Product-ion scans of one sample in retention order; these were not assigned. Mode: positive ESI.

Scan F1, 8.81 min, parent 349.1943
strong (>30%): 347.180 182.989 274.012 147.117 347.217 246.836
medium (5-30%): 163.062

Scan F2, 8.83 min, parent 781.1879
strong (>30%): 781.185
medium (5-30%): 371.107 215.153 431.085 299.077 175.135 681.466 678.480 356.062 357.071 115.075 181.086 357.284 184.900 229.000 355.067 445.111 447.332 779.372 364.029 446.170 75.049

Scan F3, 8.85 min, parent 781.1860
strong (>30%): 781.188
medium (5-30%): 372.100 299.062 371.095 359.019
weak (<5%): 173.077 284.809 445.121 447.116 357.065 356.064 758.017 777.684 739.744 89.060 429.081 470.707 305.866 184.077 301.030 544.377 252.792

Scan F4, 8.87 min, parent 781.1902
strong (>30%): 781.186
medium (5-30%): 371.117 284.813 345.158 357.077 386.740 414.080 778.292 299.061 573.522 157.121 267.154 355.045 372.106 373.103 503.102 778.244 312.938 391.211 443.142 412.398 225.043

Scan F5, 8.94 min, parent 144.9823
strong (>30%): 121.966 144.982
medium (5-30%): 131.960

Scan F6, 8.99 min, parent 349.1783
strong (>30%): 347.158 158.990 224.098 347.187 180.870 178.052 184.894 255.064 173.032 266.068

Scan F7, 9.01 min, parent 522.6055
strong (>30%): 208.911 520.585 190.902 520.551 80.951 207.107 385.194 355.023 180.913 347.183 510.392 191.022 253.068 313.253 357.168 519.520 419.007 457.039 481.275

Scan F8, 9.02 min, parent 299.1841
strong (>30%): 184.890 297.136 121.070 240.117 147.999 270.199 283.173 211.119 254.171 143.129 233.903

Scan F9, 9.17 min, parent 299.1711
strong (>30%): 228.961 283.176 239.129 253.182 123.042 127.076 127.113 210.067 277.907 112.075 153.048 162.908

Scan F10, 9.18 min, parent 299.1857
strong (>30%): 299.183
medium (5-30%): 184.895 283.179 221.134 119.082 109.101 175.141 231.061 297.243 181.128

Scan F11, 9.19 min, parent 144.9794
strong (>30%): 121.967 131.963
medium (5-30%): 144.980
weak (<5%): 84.056 129.018

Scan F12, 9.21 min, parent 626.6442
strong (>30%): 623.033 624.034
medium (5-30%): 541.006 246.924 247.930 559.024 625.041 289.945 291.936 243.944 477.990
weak (<5%): 477.005 478.991 269.937 354.950 290.929 351.958 456.989 227.963 414.967 190.907 229.925

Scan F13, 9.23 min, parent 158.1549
strong (>30%): 158.156
medium (5-30%): 102.091 115.963 117.959 133.971

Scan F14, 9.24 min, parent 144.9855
strong (>30%): 121.966
medium (5-30%): 131.963 123.969 100.073
weak (<5%): 103.952 98.097

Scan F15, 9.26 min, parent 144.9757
strong (>30%): 121.966
medium (5-30%): 131.961 123.962
weak (<5%): 86.059

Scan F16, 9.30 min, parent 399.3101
strong (>30%): 399.306
medium (5-30%): 397.295 231.000 397.263 255.115 254.269 148.961
weak (<5%): 267.939 339.296 257.077 335.142 397.166 397.385

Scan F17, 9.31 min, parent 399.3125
strong (>30%): 399.309
medium (5-30%): 137.057 354.089 140.054 397.295 116.971 199.026 269.010 373.964 223.061 177.125 149.985 84.087 134.965 266.929 117.965 188.906 237.184 377.005 397.354 254.930 397.264

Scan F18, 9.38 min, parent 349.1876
strong (>30%): 349.187
medium (5-30%): 221.115
weak (<5%): 187.078 222.976 281.139 347.138 182.880

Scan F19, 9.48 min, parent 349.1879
strong (>30%): 349.185
medium (5-30%): 347.170
weak (<5%): 132.983 231.140 290.177 328.910 120.992 161.132 289.164 182.076 288.102 329.226 347.276 347.234

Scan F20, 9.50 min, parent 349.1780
strong (>30%): 349.183
medium (5-30%): 133.087 151.100
weak (<5%): 123.041 156.962 347.180 291.304 332.309 296.186 300.968 236.927

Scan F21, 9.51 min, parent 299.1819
strong (>30%): 299.184
medium (5-30%): 80.950 136.037 284.071 93.030 188.105 283.168 251.989 282.722 127.073

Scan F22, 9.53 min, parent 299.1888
strong (>30%): 297.240 162.135 236.971 297.121 129.068 133.082 160.914 194.980 253.176 225.029 256.059

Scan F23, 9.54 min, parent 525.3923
strong (>30%): 522.596 523.599 525.390
medium (5-30%): 190.901 191.905 208.922 173.073 331.013 226.954 267.156 197.079 137.131 163.077 523.451 431.337 522.145 132.986 169.921 459.193 489.797 87.065 196.005

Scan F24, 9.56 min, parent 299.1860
strong (>30%): 299.183
medium (5-30%): 222.113 108.053 174.100 221.114 226.108 167.066 89.060 283.179 223.057 242.131

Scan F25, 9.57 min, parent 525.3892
strong (>30%): 522.602 523.610 190.899
medium (5-30%): 523.558 396.955 134.999 187.071 478.713 235.087 471.212 180.036 208.915 265.114 376.113 203.019 173.081 206.918 372.969 251.072 112.010 195.097 298.906

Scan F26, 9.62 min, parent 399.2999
strong (>30%): 399.306
medium (5-30%): 247.932 397.294 163.009 226.915 354.142 82.946 142.992 204.974 190.905 193.911 233.037 208.909 245.938 375.146 376.967 388.004 339.172
weak (<5%): 339.140 371.977

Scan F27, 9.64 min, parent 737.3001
strong (>30%): 569.387 570.388
medium (5-30%): 173.075 420.882 735.117 663.421 402.730 261.149 342.718 353.018 296.913 570.553 691.480 245.034 299.186 590.731 191.028 609.385 279.157 362.991 567.274 570.496

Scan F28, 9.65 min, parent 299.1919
strong (>30%): 283.173 90.980 297.172 281.032 253.173 153.073 281.958 99.045 217.886 263.144

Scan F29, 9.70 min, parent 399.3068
strong (>30%): 399.310
medium (5-30%): 397.300 358.007 318.182 387.010 397.341 271.114 117.963 209.066 255.117 172.066 376.989 85.027 242.930 296.957
weak (<5%): 145.966 241.045 261.122 295.161 140.991 248.908 310.990

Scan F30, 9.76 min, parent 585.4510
strong (>30%): 585.448
medium (5-30%): 583.274 493.231 90.975 172.041 420.138 183.067 354.250 173.030 188.904 253.069 156.985 346.886 426.820 576.392 218.026 331.302 463.883 216.086 271.988 333.208 437.947

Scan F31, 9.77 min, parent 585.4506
strong (>30%): 585.449
medium (5-30%): 583.381 173.082 80.944 317.175 396.957 217.109
weak (<5%): 189.932 203.034 251.123 385.242 135.970 434.894 197.114 381.200 528.218 539.995 540.423 582.172 213.009 248.871 281.291

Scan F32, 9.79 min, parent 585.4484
strong (>30%): 585.449
medium (5-30%): 80.949
weak (<5%): 209.088 253.103 529.397 530.389 102.132 531.402 369.794 582.858 194.955 357.311 248.128 375.297 192.916 221.940 372.971 418.824 232.976 251.115 341.193 500.467

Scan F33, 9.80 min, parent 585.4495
strong (>30%): 585.449
weak (<5%): 123.040 530.391 583.355 193.776 191.901 403.188 418.988 133.972 415.156 416.767 461.293 124.088 80.948 248.858 265.156 542.851 181.063 282.277 533.025 192.072 418.761

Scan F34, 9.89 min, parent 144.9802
strong (>30%): 121.965
medium (5-30%): 144.983 131.962
weak (<5%): 123.966 124.071 80.939

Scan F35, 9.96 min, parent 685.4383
strong (>30%): 685.432
medium (5-30%): 682.485 187.000 383.221 322.129 363.175 223.059 307.087 437.272 537.236 269.171 312.146 237.118 547.424 551.079 633.720 80.953 445.072 165.069 289.171 399.186 127.035

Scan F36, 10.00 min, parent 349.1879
strong (>30%): 349.185
weak (<5%): 123.045 205.079 347.208 118.968 347.179 180.865

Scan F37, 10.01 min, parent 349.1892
strong (>30%): 349.184
medium (5-30%): 347.184
weak (<5%): 118.984 269.033 333.196 177.095 263.092 135.000 303.223 307.101 304.914 222.977 148.959

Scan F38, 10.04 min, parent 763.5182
strong (>30%): 101.070
medium (5-30%): 761.523 763.511 197.038 102.066 761.379 761.880 505.325 724.231 486.311 681.324 760.532 263.164 406.273 465.220 540.355 584.381 727.009
weak (<5%): 209.080 291.220 537.685 431.007

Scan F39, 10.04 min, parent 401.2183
strong (>30%): 399.309 352.681
medium (5-30%): 378.003 353.182 262.049 361.184 222.027 137.059 353.679 232.074 264.029 305.982 164.087 204.974 128.962 136.954 285.031 131.008 271.106 324.659 344.186 385.687

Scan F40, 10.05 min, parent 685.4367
strong (>30%): 685.436

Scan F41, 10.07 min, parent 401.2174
strong (>30%): 399.311
medium (5-30%): 353.681 352.680 115.966 191.146 326.156 355.681 357.996 147.119 332.944 368.003 86.095 235.994 318.709 325.142 361.004 78.931 249.104 180.061 242.925 284.073 322.992

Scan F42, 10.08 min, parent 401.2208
strong (>30%): 399.307
medium (5-30%): 352.682 354.177 389.711 117.959 360.190 353.182 353.683 175.109 344.680 355.171 90.982 189.159 327.989 346.152 191.143 373.967 74.942 149.986 151.971 248.013 381.951

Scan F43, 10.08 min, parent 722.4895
strong (>30%): 685.437 686.442
medium (5-30%): 663.453 551.333 439.201 495.270 664.455 607.391 687.439
weak (<5%): 383.136 552.332 327.074 665.481 496.281 251.046 328.081 422.295 655.097 685.843 166.125 218.083 380.238

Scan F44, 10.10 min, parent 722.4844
strong (>30%): 685.434
medium (5-30%): 686.439 663.452 664.451 495.266 551.327
weak (<5%): 607.384 496.271 383.132 552.326 687.448 317.030 665.463 439.197 608.354 608.395 157.131 497.269 286.866 344.901 440.212 666.472

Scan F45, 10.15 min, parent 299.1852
strong (>30%): 283.174 253.170 297.235 80.948 282.020 161.091 278.080 162.013 297.181 134.074 223.210
medium (5-30%): 135.002 259.178

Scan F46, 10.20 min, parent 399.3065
strong (>30%): 399.307
medium (5-30%): 119.956 327.986 367.997 227.920 397.300 261.132 267.118 378.818 181.080 393.962 333.005 293.971 343.112 184.884 296.131 397.181 271.150 139.986 293.930 374.886 384.254

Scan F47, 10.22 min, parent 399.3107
strong (>30%): 399.306
medium (5-30%): 397.189 92.943 377.992 397.339 311.960 358.004 388.010 117.960 353.686 119.953 267.947 387.007 184.992 187.008 91.979 379.316 379.894 130.999 133.971 137.056 311.937

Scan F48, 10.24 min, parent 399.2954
strong (>30%): 378.001 115.964 377.011 190.901 338.372 357.003 177.982 133.975 144.995
medium (5-30%): 167.941 245.939 397.294 146.059 179.978 367.992 138.071 368.996 132.990 153.057 214.922 261.126 329.951

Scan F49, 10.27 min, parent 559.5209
strong (>30%): 559.522
medium (5-30%): 358.132 237.116 226.960 203.059 181.954 106.975 225.057 465.046 539.929 165.054 98.986
weak (<5%): 375.072 540.979 170.110 219.005 273.095 449.047 540.781 331.205 557.325 323.055

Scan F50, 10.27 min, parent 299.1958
strong (>30%): 297.158 297.206 253.174 149.980 129.984 283.180 149.046 171.988 175.116 211.097 172.980

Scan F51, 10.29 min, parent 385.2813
strong (>30%): 383.271 379.969 216.912 382.963 170.128 253.146 80.948 380.201 201.959 319.125 261.100 115.958 301.219 362.874 184.977 210.995 218.999

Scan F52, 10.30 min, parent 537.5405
strong (>30%): 282.279 537.542 299.303
medium (5-30%): 489.804 283.284 534.595 170.962 310.955 282.066 269.825 203.057 134.997 215.787 175.034 285.821 426.800 410.181 357.036 531.389 132.984 281.299 251.907

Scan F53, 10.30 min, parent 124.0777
strong (>30%): 107.062

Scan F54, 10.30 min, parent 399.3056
strong (>30%): 399.306
medium (5-30%): 115.971 367.998 378.997 333.959 135.005 331.950 93.032 378.004 148.956 177.985 369.210 376.997 397.295
weak (<5%): 314.940 107.967 117.958 165.005 177.089 297.131 374.972 311.087

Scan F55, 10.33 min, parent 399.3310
strong (>30%): 230.979 397.313 226.955 231.004 137.009 233.927 337.123 163.034 289.145 251.105 289.955 376.951 263.113 275.153 358.982 344.818

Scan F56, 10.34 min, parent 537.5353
strong (>30%): 282.281 537.538
medium (5-30%): 299.302 283.284 281.291 381.805 300.304 284.292
weak (<5%): 489.796 193.093 199.038 517.393 535.255 203.054 471.793 374.211 453.797 301.006 149.057 251.125 217.102 85.028

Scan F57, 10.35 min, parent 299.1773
strong (>30%): 253.183 129.987 163.055 254.996 277.916 181.001 174.007 297.145 132.988 184.886 90.973 215.079

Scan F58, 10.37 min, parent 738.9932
strong (>30%): 267.196 291.717 392.321 495.321 736.716 403.179 640.445 735.248 659.701 417.126 736.505 132.986 505.335 705.442 730.594 735.325 513.349 425.020 576.317 288.951 475.001 496.319

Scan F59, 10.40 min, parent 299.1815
strong (>30%): 299.183
medium (5-30%): 90.978 297.180
weak (<5%): 233.072 254.188 283.178 111.086 280.159 253.180 189.138 256.901 282.282

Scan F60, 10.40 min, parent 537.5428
strong (>30%): 282.277 537.535
medium (5-30%): 283.283 299.308 281.305 237.117 115.972 262.944 263.116
weak (<5%): 173.077 310.154 535.229 193.081 209.103 318.807 370.040 255.114 281.740 284.135 496.963 183.009 357.203

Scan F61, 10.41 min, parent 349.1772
strong (>30%): 349.182
medium (5-30%): 347.219 347.161 212.112
weak (<5%): 281.139 215.948 280.997 99.115 281.188 333.199 216.900 264.100 236.887 343.977 283.047 236.926 306.903 236.911

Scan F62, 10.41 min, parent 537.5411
strong (>30%): 282.279 537.537
medium (5-30%): 299.304 283.282 300.327 281.291 373.233 300.304 534.850 337.149 224.908 476.990 117.959 481.307
weak (<5%): 318.828 242.942 370.998 409.989 481.049 515.135 333.202 203.051

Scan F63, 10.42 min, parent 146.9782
strong (>30%): 123.965 146.977
medium (5-30%): 133.959
weak (<5%): 86.060 134.966

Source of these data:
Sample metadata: blank injection
